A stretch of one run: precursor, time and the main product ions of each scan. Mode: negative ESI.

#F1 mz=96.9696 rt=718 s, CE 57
78.959 100
96.970 12

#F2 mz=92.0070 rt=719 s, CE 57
66.502 100
68.763 98
75.234 89

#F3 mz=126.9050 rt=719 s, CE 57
83.041 1
126.905 100

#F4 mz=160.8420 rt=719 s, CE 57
51.260 8
53.385 7
69.706 7
80.367 7
117.742 7
160.842 100

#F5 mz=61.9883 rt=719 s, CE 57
61.988 100

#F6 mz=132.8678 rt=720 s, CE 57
57.403 2
68.807 2
73.262 2
74.384 1
80.520 2
94.981 2
126.822 2
132.868 100

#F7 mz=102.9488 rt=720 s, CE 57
76.873 56
83.649 51
87.925 100
89.078 57

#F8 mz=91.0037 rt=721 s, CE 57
50.610 81
51.352 80
51.778 76
52.532 79
67.505 84
87.957 100

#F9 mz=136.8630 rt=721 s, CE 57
65.719 4
80.378 4
83.303 3
92.920 14
93.035 4
128.674 3
136.863 100

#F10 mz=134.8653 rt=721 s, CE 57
51.961 2
53.903 2
60.910 2
134.865 100

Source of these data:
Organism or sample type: Homo sapiens
Acquired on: Thermo Q Exactive HF hybrid Orbitrap
Time: 4 days
Treatment: mock infection (DMEM only)
Material: A549 cells
Strain: A549
This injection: genotype: Human
Data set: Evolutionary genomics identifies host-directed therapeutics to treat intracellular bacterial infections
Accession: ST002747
